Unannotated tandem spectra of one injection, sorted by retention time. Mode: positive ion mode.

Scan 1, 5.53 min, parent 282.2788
[282.276,100%]
[266.284,9%]
[260.082,9%]
[252.269,12%]
[247.164,12%]
[240.104,7%]
[239.054,8%]
[236.170,8%]
[222.029,6%]
[221.194,12%]
[221.040,8%]
[201.149,11%]
[175.031,6%]
[166.918,8%]
[151.054,15%]
[151.035,6%]
[133.085,11%]
[122.029,13%]

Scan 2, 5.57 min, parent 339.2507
[339.248,64%]
[337.268,13%]
[337.233,16%]
[337.194,8%]
[337.169,8%]
[337.106,100%]
[318.228,9%]
[317.187,17%]
[316.856,5%]
[314.999,13%]
[303.770,11%]
[303.153,13%]
[299.180,9%]
[293.023,11%]
[281.259,13%]
[281.174,26%]
[237.184,8%]
[199.078,5%]
[195.138,12%]
[165.170,9%]
[157.104,12%]
[156.113,10%]
[134.998,10%]
[131.089,15%]
[130.995,15%]
[86.977,15%]

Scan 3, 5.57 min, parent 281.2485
[281.245,37%]
[279.203,61%]
[266.255,40%]
[263.229,100%]
[261.223,30%]
[253.250,49%]
[252.259,36%]
[247.174,60%]
[246.224,57%]
[221.182,46%]
[207.215,45%]
[204.235,6%]
[169.101,45%]
[162.097,64%]
[144.109,14%]
[143.105,53%]
[135.113,47%]
[130.998,23%]
[109.102,98%]

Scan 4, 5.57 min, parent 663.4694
[660.797,55%]
[660.360,57%]
[654.062,41%]
[620.678,50%]
[613.313,53%]
[524.201,41%]
[479.400,49%]
[460.261,40%]
[439.316,37%]
[397.136,50%]
[377.187,48%]
[376.415,58%]
[375.325,45%]
[374.326,45%]
[367.231,40%]
[359.210,36%]
[335.191,42%]
[334.696,36%]
[327.227,44%]
[327.202,42%]
[321.835,52%]
[311.131,36%]
[300.277,38%]
[277.185,36%]
[276.149,58%]
[263.282,46%]
[256.237,37%]
[255.228,100%]
[243.156,44%]
[221.126,39%]
[218.082,36%]
[177.107,44%]
[166.089,50%]
[146.099,52%]
[133.035,39%]
[104.105,37%]

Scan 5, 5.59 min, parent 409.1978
[409.196,100%]
[407.660,11%]
[407.318,12%]
[407.251,32%]
[406.435,9%]
[404.339,7%]
[393.713,15%]
[393.338,14%]
[391.328,10%]
[391.269,12%]
[379.188,11%]
[371.178,5%]
[369.148,16%]
[362.199,8%]
[361.170,11%]
[350.345,10%]
[345.108,11%]
[343.144,9%]
[330.147,11%]
[301.057,7%]
[290.102,11%]
[289.133,15%]
[281.152,11%]
[268.168,8%]
[257.058,19%]
[236.173,10%]
[235.174,12%]
[235.119,12%]
[223.101,12%]
[208.075,13%]
[184.044,13%]
[169.085,11%]
[166.952,9%]
[100.939,15%]

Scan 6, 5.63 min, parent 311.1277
[309.170,32%]
[309.128,30%]
[296.307,60%]
[295.167,27%]
[293.832,14%]
[291.201,35%]
[281.706,29%]
[281.045,46%]
[278.067,22%]
[272.119,30%]
[251.113,28%]
[221.037,41%]
[217.076,45%]
[191.084,43%]
[167.145,52%]
[167.106,47%]
[153.089,24%]
[143.885,5%]
[142.936,100%]
[119.019,56%]
[89.959,44%]

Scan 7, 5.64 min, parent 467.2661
[465.395,85%]
[465.343,59%]
[465.206,63%]
[464.082,51%]
[447.841,58%]
[447.247,44%]
[447.155,49%]
[445.162,54%]
[443.162,61%]
[429.160,76%]
[427.208,88%]
[425.104,56%]
[416.210,68%]
[391.115,56%]
[378.138,49%]
[349.165,63%]
[349.079,56%]
[328.189,85%]
[297.264,53%]
[293.184,95%]
[277.977,68%]
[265.246,61%]
[265.019,100%]
[255.128,47%]
[251.129,73%]
[235.159,58%]
[226.150,73%]
[223.202,98%]
[213.156,47%]
[200.042,83%]
[189.062,73%]
[170.039,66%]
[151.072,81%]
[100.969,46%]

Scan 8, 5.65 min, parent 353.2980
[353.299,100%]
[351.355,43%]
[351.277,24%]
[351.204,57%]
[351.180,39%]
[339.277,39%]
[335.308,26%]
[331.315,24%]
[331.290,31%]
[330.157,17%]
[329.821,16%]
[321.300,18%]
[312.124,29%]
[306.924,12%]
[294.272,27%]
[293.191,30%]
[267.025,30%]
[263.870,37%]
[240.987,40%]
[218.181,20%]
[209.081,28%]
[201.127,21%]
[168.165,34%]
[166.164,23%]
[165.162,45%]
[161.141,40%]
[160.125,30%]
[105.072,35%]
[98.978,40%]

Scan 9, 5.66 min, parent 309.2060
[307.189,85%]
[307.144,67%]
[306.966,36%]
[294.132,55%]
[291.195,100%]
[289.184,51%]
[282.729,55%]
[251.158,60%]
[249.049,60%]
[248.920,60%]
[232.051,63%]
[171.123,64%]
[151.145,87%]
[151.111,61%]
[143.019,46%]
[141.960,60%]
[121.062,58%]

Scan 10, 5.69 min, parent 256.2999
[256.298,100%]
[254.166,15%]
[240.264,18%]
[239.201,20%]
[233.125,19%]
[230.812,17%]
[219.256,28%]
[219.212,16%]
[211.196,15%]
[203.178,12%]
[195.889,14%]
[195.171,9%]
[185.128,13%]
[170.015,19%]
[168.971,6%]
[166.983,11%]
[164.988,13%]
[160.023,15%]
[157.198,14%]
[156.802,14%]
[131.942,11%]
[131.091,11%]
[126.912,16%]
[106.959,13%]
[78.883,12%]

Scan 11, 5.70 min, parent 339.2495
[339.249,100%]
[337.721,5%]
[337.311,34%]
[337.271,13%]
[337.231,28%]
[337.150,13%]
[337.103,69%]
[336.033,15%]
[324.274,14%]
[322.306,12%]
[317.164,26%]
[311.294,18%]
[299.166,26%]
[295.310,23%]
[292.169,33%]
[281.148,20%]
[280.181,6%]
[279.188,29%]
[277.204,3%]
[263.104,20%]
[233.876,17%]
[221.037,13%]
[128.955,23%]
[88.118,17%]
[81.098,3%]

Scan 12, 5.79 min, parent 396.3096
[396.306,100%]
[394.290,10%]
[394.200,12%]
[379.296,22%]
[379.165,12%]
[376.244,8%]
[366.682,19%]
[364.711,6%]
[363.257,10%]
[359.874,12%]
[357.142,14%]
[343.919,12%]
[343.203,10%]
[337.074,2%]
[336.293,12%]
[335.151,10%]
[332.903,15%]
[326.953,18%]
[317.877,13%]
[317.249,16%]
[310.165,18%]
[306.053,11%]
[304.971,17%]
[303.118,15%]
[283.258,10%]
[224.173,11%]
[220.168,6%]
[211.124,11%]
[194.125,14%]
[186.145,16%]
[133.106,18%]
[111.115,17%]
[91.934,13%]

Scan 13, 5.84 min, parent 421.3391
[421.339,100%]
[419.740,5%]
[419.290,5%]
[419.280,4%]
[419.268,6%]
[419.212,5%]
[418.776,7%]
[405.220,7%]
[391.107,4%]
[378.192,7%]
[363.331,12%]
[362.097,6%]
[362.021,9%]
[358.293,4%]
[353.278,5%]
[321.299,4%]
[319.281,6%]
[319.141,7%]
[318.263,6%]
[317.136,7%]
[297.294,4%]
[296.292,7%]
[296.132,5%]
[279.735,7%]
[272.214,7%]
[253.129,4%]
[249.118,4%]
[217.084,6%]
[211.173,7%]
[211.060,7%]
[135.009,6%]

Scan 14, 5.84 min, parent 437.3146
[437.313,100%]
[435.283,8%]
[435.243,7%]
[434.702,6%]
[434.306,6%]
[434.167,7%]
[415.346,4%]
[403.327,5%]
[396.407,4%]
[395.144,3%]
[391.312,6%]
[386.962,5%]
[381.058,10%]
[379.304,13%]
[377.078,8%]
[357.158,8%]
[343.177,6%]
[338.196,5%]
[336.234,6%]
[310.203,11%]
[301.250,7%]
[300.101,6%]
[297.304,6%]
[293.167,10%]
[279.898,10%]
[279.156,9%]
[265.113,3%]
[247.052,7%]
[223.223,10%]
[222.083,5%]
[207.029,6%]
[175.037,8%]
[172.093,6%]
[115.038,9%]

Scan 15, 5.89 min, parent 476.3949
[476.393,100%]
[474.368,9%]
[473.805,10%]
[473.558,10%]
[455.306,11%]
[431.393,9%]
[384.200,10%]
[369.141,9%]
[351.132,16%]
[342.957,12%]
[318.219,11%]
[310.182,9%]
[300.153,11%]
[296.297,10%]
[287.076,8%]
[284.267,8%]
[283.261,47%]
[277.003,8%]
[252.854,8%]
[250.808,11%]
[237.120,10%]
[227.163,9%]
[219.941,9%]
[218.142,8%]
[215.136,11%]
[206.134,9%]
[199.131,10%]
[187.105,9%]
[183.114,9%]
[181.068,10%]
[169.124,11%]
[158.111,8%]
[155.098,10%]
[115.073,9%]
[111.079,8%]
[110.108,9%]

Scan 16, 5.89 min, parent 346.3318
[346.329,100%]
[344.339,32%]
[341.124,9%]
[337.221,18%]
[328.308,5%]
[328.193,15%]
[327.278,12%]
[310.309,12%]
[302.021,10%]
[299.950,13%]
[296.311,13%]
[289.194,14%]
[289.159,17%]
[285.251,34%]
[277.129,12%]
[256.220,15%]
[255.224,10%]
[251.991,12%]
[245.064,15%]
[217.064,19%]
[214.005,13%]
[203.108,11%]
[169.161,16%]
[164.041,14%]
[107.089,18%]
[106.049,15%]

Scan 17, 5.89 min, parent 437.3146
[437.310,100%]
[435.330,35%]
[435.274,51%]
[435.229,32%]
[435.186,44%]
[423.281,22%]
[421.175,14%]
[418.288,53%]
[410.183,27%]
[394.709,29%]
[391.202,41%]
[379.304,29%]
[378.174,37%]
[375.739,21%]
[357.135,24%]
[355.137,28%]
[353.174,25%]
[351.217,15%]
[344.263,31%]
[334.245,34%]
[323.151,30%]
[300.236,20%]
[298.972,22%]
[297.240,30%]
[256.995,17%]
[239.125,30%]
[228.960,15%]
[227.208,35%]
[199.095,35%]
[176.213,11%]
[133.111,38%]

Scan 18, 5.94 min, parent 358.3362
[356.363,49%]
[356.322,35%]
[356.285,38%]
[356.154,57%]
[350.956,45%]
[343.897,47%]
[339.358,75%]
[339.281,64%]
[335.188,62%]
[334.052,34%]
[323.261,40%]
[317.235,66%]
[316.173,69%]
[315.190,71%]
[312.289,45%]
[298.283,60%]
[297.198,44%]
[296.293,87%]
[280.228,62%]
[271.250,36%]
[270.248,39%]
[269.247,100%]
[265.246,49%]
[265.184,51%]
[264.261,56%]
[255.227,79%]
[247.099,58%]
[219.215,56%]
[193.089,74%]
[149.097,57%]
[112.071,38%]

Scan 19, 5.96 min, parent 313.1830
[313.180,96%]
[311.192,75%]
[298.311,73%]
[296.324,51%]
[296.297,49%]
[274.983,65%]
[260.233,67%]
[240.123,98%]
[239.901,76%]
[230.190,53%]
[228.984,53%]
[227.123,100%]
[223.084,55%]
[223.042,60%]
[188.988,82%]
[185.020,93%]
[184.917,95%]
[161.849,24%]
[159.116,55%]
[146.850,95%]
[136.926,73%]
[136.050,64%]
[122.071,82%]
[112.994,73%]
[107.054,80%]
[105.035,95%]

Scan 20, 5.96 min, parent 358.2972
[358.293,100%]
[356.409,16%]
[356.369,30%]
[356.314,37%]
[356.202,22%]
[356.151,26%]
[355.350,19%]
[355.278,20%]
[355.238,18%]
[346.041,13%]
[344.262,15%]
[342.323,17%]
[340.315,15%]
[338.348,13%]
[335.097,20%]
[333.779,22%]
[323.243,11%]
[318.264,20%]
[313.285,20%]
[312.285,18%]
[298.272,20%]
[297.775,17%]
[297.316,22%]
[297.267,15%]
[297.178,20%]
[296.300,33%]
[296.209,19%]
[288.754,18%]
[283.221,19%]
[269.250,81%]
[268.054,16%]
[266.284,14%]
[266.135,14%]
[255.248,14%]
[205.018,15%]
[165.057,19%]

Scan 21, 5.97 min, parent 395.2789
[393.323,37%]
[393.269,50%]
[393.200,37%]
[379.238,34%]
[376.109,20%]
[369.393,13%]
[357.193,52%]
[357.134,28%]
[356.157,27%]
[355.153,100%]
[350.680,41%]
[349.184,37%]
[347.204,40%]
[336.252,28%]
[325.135,40%]
[315.179,29%]
[296.293,40%]
[279.696,15%]
[276.265,30%]
[271.273,25%]
[267.198,21%]
[266.915,28%]
[256.784,37%]
[253.212,21%]
[252.079,47%]
[251.095,50%]
[189.130,29%]
[167.915,24%]
[159.056,36%]
[155.053,41%]
[153.126,24%]

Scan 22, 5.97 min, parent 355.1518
[355.152,100%]
[353.300,13%]
[353.256,15%]
[339.340,6%]
[339.269,7%]
[339.236,6%]
[338.342,17%]
[325.153,7%]
[321.315,11%]
[315.180,6%]
[314.193,8%]
[313.181,26%]
[312.158,7%]
[298.276,12%]
[297.302,7%]
[297.198,9%]
[296.298,25%]
[294.204,8%]
[293.203,11%]
[269.251,14%]
[263.079,6%]
[239.285,8%]
[220.230,8%]
[209.090,7%]
[207.238,7%]
[191.111,7%]
[159.113,8%]
[156.135,7%]
[153.944,6%]
[147.079,6%]
[142.936,6%]
[141.948,7%]
[135.109,6%]
[133.099,6%]
[127.109,7%]
[111.104,6%]

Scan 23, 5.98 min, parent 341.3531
[341.354,100%]
[339.269,16%]
[339.254,4%]
[339.241,17%]
[338.852,11%]
[324.328,12%]
[322.313,11%]
[321.246,9%]
[311.909,16%]
[297.318,20%]
[297.293,15%]
[296.355,14%]
[296.290,37%]
[296.262,3%]
[279.100,14%]
[273.216,8%]
[240.240,15%]
[221.037,21%]
[217.216,9%]
[216.753,7%]
[215.121,19%]
[206.926,11%]
[193.158,16%]
[165.062,15%]
[160.961,16%]
[155.115,22%]
[153.136,13%]

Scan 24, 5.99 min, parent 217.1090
[217.106,100%]
[215.127,20%]
[215.045,20%]
[213.877,11%]
[200.997,19%]
[174.987,15%]
[156.110,18%]
[101.996,12%]

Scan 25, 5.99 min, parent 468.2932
[468.287,100%]
[466.348,34%]
[466.245,37%]
[451.322,37%]
[449.290,79%]
[446.427,37%]
[442.169,42%]
[427.203,33%]
[427.146,33%]
[427.076,36%]
[420.235,34%]
[419.819,49%]
[396.228,43%]
[395.710,38%]
[395.270,45%]
[374.132,36%]
[364.122,36%]
[358.150,37%]
[301.996,47%]
[298.180,57%]
[296.804,33%]
[269.249,42%]
[269.172,43%]
[263.214,50%]
[254.210,54%]
[242.801,50%]
[237.128,64%]
[232.135,55%]
[225.220,45%]
[222.074,58%]
[185.785,50%]
[177.107,48%]
[114.103,50%]
[91.083,46%]

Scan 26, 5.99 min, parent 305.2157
[305.213,100%]
[303.714,7%]
[303.232,31%]
[303.191,9%]
[294.111,8%]
[289.194,44%]
[287.200,33%]
[286.270,31%]
[267.230,55%]
[255.150,14%]
[254.715,38%]
[249.058,25%]
[243.086,43%]
[237.806,65%]
[221.197,44%]
[217.850,35%]
[212.241,39%]

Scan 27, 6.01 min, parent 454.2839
[454.279,100%]
[447.188,34%]
[446.330,31%]
[443.303,39%]
[437.327,27%]
[437.290,32%]
[436.388,36%]
[417.246,35%]
[415.106,30%]
[411.166,33%]
[410.176,40%]
[395.227,36%]
[395.158,36%]
[395.116,30%]
[376.209,33%]
[370.150,30%]
[352.127,25%]
[343.100,27%]
[341.112,31%]
[333.154,30%]
[321.032,29%]
[319.226,35%]
[305.169,27%]
[285.135,44%]
[282.270,27%]
[279.908,33%]
[276.996,32%]
[245.141,30%]
[227.192,33%]
[215.019,27%]
[199.125,37%]
[193.028,29%]
[177.108,67%]
[150.939,33%]
[133.083,49%]
[102.068,30%]

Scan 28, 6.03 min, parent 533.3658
[533.363,100%]
[514.608,14%]
[499.662,13%]
[476.306,11%]
[467.573,16%]
[461.186,34%]
[445.174,15%]
[443.174,20%]
[441.183,29%]
[434.747,13%]
[426.175,11%]
[381.213,13%]
[375.183,12%]
[369.141,19%]
[331.789,14%]
[324.894,16%]
[301.723,11%]
[269.179,13%]
[267.809,11%]
[265.171,12%]
[261.177,11%]
[240.983,17%]
[240.894,12%]
[232.132,12%]
[226.844,11%]
[217.084,14%]
[210.113,11%]
[205.863,16%]
[201.121,12%]
[188.094,19%]
[155.966,11%]
[155.098,14%]
[146.093,11%]
[140.036,12%]
[133.087,21%]
[124.079,23%]

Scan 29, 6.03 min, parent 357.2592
[357.255,100%]
[355.320,17%]
[355.274,29%]
[355.147,50%]
[341.307,27%]
[339.335,21%]
[338.347,29%]
[332.337,11%]
[332.311,22%]
[331.202,20%]
[325.239,43%]
[315.192,26%]
[314.190,25%]
[301.181,29%]
[298.273,30%]
[297.359,30%]
[297.284,29%]
[296.288,32%]
[296.002,26%]
[273.141,31%]
[269.243,64%]
[264.977,34%]
[247.246,24%]
[245.235,35%]
[241.064,15%]
[202.931,24%]
[194.066,23%]

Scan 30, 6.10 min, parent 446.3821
[446.387,100%]
[444.365,31%]
[444.274,27%]
[443.174,22%]
[427.298,38%]
[413.288,22%]
[405.167,26%]
[402.153,29%]
[384.257,19%]
[383.291,25%]
[383.076,26%]
[372.240,22%]
[370.235,31%]
[357.151,35%]
[355.128,30%]
[350.158,31%]
[349.179,20%]
[347.189,28%]
[343.926,31%]
[343.266,27%]
[308.911,23%]
[307.245,26%]
[307.199,19%]
[306.742,33%]
[298.225,28%]
[287.295,15%]
[287.146,25%]
[285.264,25%]
[284.264,32%]
[283.264,64%]
[271.158,24%]
[223.169,25%]
[146.096,43%]
[134.956,24%]
[116.069,42%]
[99.031,21%]

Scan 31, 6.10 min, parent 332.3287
[332.333,100%]
[330.352,4%]
[330.308,13%]
[330.254,16%]
[327.713,7%]
[314.176,17%]
[312.313,11%]
[305.952,5%]
[291.010,16%]
[289.183,14%]
[288.943,14%]
[285.120,25%]
[284.938,14%]
[273.049,11%]
[273.026,12%]
[259.072,14%]
[255.949,9%]
[225.136,4%]
[220.177,15%]
[218.959,22%]
[213.240,18%]
[210.996,14%]
[140.892,14%]
[122.018,13%]
[121.095,15%]
[117.068,38%]
[103.054,22%]

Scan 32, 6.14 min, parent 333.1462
[333.142,100%]
[331.347,14%]
[331.188,9%]
[331.112,13%]
[329.177,4%]
[329.069,10%]
[308.139,20%]
[294.247,12%]
[294.224,13%]
[285.143,24%]
[273.213,13%]
[272.254,11%]
[257.160,14%]
[240.996,16%]
[240.728,9%]
[212.236,10%]
[167.034,12%]
[151.086,12%]
[128.983,15%]
[125.856,6%]
[119.082,16%]

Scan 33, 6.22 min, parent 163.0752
[163.077,86%]
[161.100,18%]
[152.995,19%]
[149.939,23%]
[146.087,37%]
[145.080,9%]
[139.984,25%]
[135.044,14%]
[132.968,26%]
[128.899,29%]
[120.102,29%]
[119.060,28%]
[112.992,24%]
[105.032,100%]
[104.951,17%]
[85.022,24%]

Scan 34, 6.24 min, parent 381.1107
[381.107,100%]
[379.292,12%]
[379.247,20%]
[379.222,16%]
[379.125,12%]
[367.193,9%]
[364.255,11%]
[362.824,3%]
[350.311,14%]
[345.197,18%]
[343.207,17%]
[341.215,19%]
[339.174,17%]
[337.304,17%]
[332.954,13%]
[323.902,18%]
[321.228,11%]
[320.202,12%]
[295.991,6%]
[295.163,17%]
[292.159,15%]
[291.000,17%]
[289.139,15%]
[279.233,19%]
[256.089,15%]
[219.886,2%]
[214.252,13%]
[195.027,24%]
[170.831,18%]

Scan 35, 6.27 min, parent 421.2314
[421.231,100%]
[419.318,4%]
[419.251,6%]
[409.260,4%]
[407.989,5%]
[393.350,6%]
[390.765,5%]
[385.280,8%]
[375.114,6%]
[374.224,5%]
[365.133,6%]
[363.279,5%]
[361.188,6%]
[349.116,6%]
[348.120,6%]
[344.271,5%]
[342.267,27%]
[341.264,74%]
[338.002,4%]
[331.217,7%]
[329.119,5%]
[328.152,9%]
[321.174,10%]
[321.138,6%]
[306.276,5%]
[298.146,5%]
[266.865,6%]
[256.159,6%]
[240.206,8%]
[237.975,9%]
[203.019,6%]
[177.112,5%]
[163.069,6%]
[153.865,4%]
[124.082,8%]
[122.062,8%]

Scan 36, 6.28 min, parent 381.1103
[381.108,100%]
[379.236,20%]
[378.335,9%]
[369.007,10%]
[341.230,9%]
[341.145,18%]
[339.159,29%]
[335.260,26%]
[333.197,6%]
[313.200,20%]
[311.167,7%]
[296.831,6%]
[296.152,7%]
[295.981,9%]
[295.266,15%]
[293.178,18%]
[250.083,15%]
[245.063,17%]
[238.983,22%]
[238.786,2%]
[211.207,17%]
[175.801,20%]
[172.849,2%]
[142.083,25%]

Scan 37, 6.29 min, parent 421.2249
[421.227,42%]
[419.270,4%]
[419.155,3%]
[417.787,4%]
[409.192,4%]
[405.260,5%]
[377.248,3%]
[362.271,4%]
[362.101,4%]
[359.194,5%]
[348.213,4%]
[343.272,7%]
[342.757,3%]
[342.268,36%]
[341.411,4%]
[341.266,100%]
[340.958,4%]
[326.004,4%]
[322.156,5%]
[321.128,4%]
[306.861,5%]
[299.315,4%]
[296.917,5%]
[296.043,4%]
[277.331,3%]
[274.874,4%]
[265.995,5%]
[263.043,5%]
[260.069,4%]
[243.108,3%]
[229.270,3%]
[187.145,4%]
[179.174,4%]
[151.113,5%]
[151.093,4%]
[141.091,4%]

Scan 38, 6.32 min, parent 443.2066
[443.208,96%]
[441.358,20%]
[441.315,15%]
[435.798,18%]
[429.238,26%]
[428.047,14%]
[423.305,18%]
[417.242,15%]
[406.178,31%]
[401.176,23%]
[392.179,21%]
[387.131,18%]
[381.270,17%]
[381.182,15%]
[380.701,18%]
[364.313,50%]
[363.313,100%]
[362.256,16%]
[339.248,19%]
[319.284,15%]
[299.205,19%]
[283.264,25%]
[281.162,26%]
[267.797,26%]
[257.248,23%]
[213.220,17%]
[195.126,28%]
[189.111,24%]
[181.917,20%]
[177.115,20%]
[155.105,14%]
[134.079,18%]
[133.080,18%]
[116.039,20%]
[115.036,35%]
[102.070,31%]

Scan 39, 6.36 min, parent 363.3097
[361.215,54%]
[356.698,61%]
[354.387,61%]
[344.244,18%]
[341.333,42%]
[333.179,57%]
[327.195,64%]
[312.190,57%]
[306.217,58%]
[304.099,67%]
[281.245,48%]
[273.220,61%]
[267.233,43%]
[263.163,75%]
[257.256,66%]
[249.181,61%]
[227.090,13%]
[216.080,87%]
[195.124,61%]
[177.105,63%]
[92.943,100%]

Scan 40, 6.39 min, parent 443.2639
[441.757,20%]
[441.258,13%]
[425.338,12%]
[397.739,20%]
[395.738,15%]
[366.145,13%]
[365.312,14%]
[365.146,28%]
[364.316,19%]
[364.160,15%]
[363.310,100%]
[363.154,22%]
[363.041,15%]
[362.908,14%]
[361.310,14%]
[358.188,13%]
[353.207,15%]
[338.167,20%]
[321.385,13%]
[318.175,13%]
[307.200,16%]
[286.142,16%]
[269.179,15%]
[257.077,16%]
[255.230,12%]
[251.798,15%]
[240.178,13%]
[239.168,16%]
[221.132,24%]
[209.145,15%]
[200.870,13%]
[187.909,12%]
[168.098,19%]
[134.084,15%]
[124.986,13%]
[115.040,16%]

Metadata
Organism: Homo sapiens
MS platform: maXis
Study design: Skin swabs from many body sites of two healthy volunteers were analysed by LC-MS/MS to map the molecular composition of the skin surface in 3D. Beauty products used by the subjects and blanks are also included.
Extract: ethanol-water (1:1)
Method: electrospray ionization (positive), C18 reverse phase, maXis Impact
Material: skin swab
Clinical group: healthy
Project: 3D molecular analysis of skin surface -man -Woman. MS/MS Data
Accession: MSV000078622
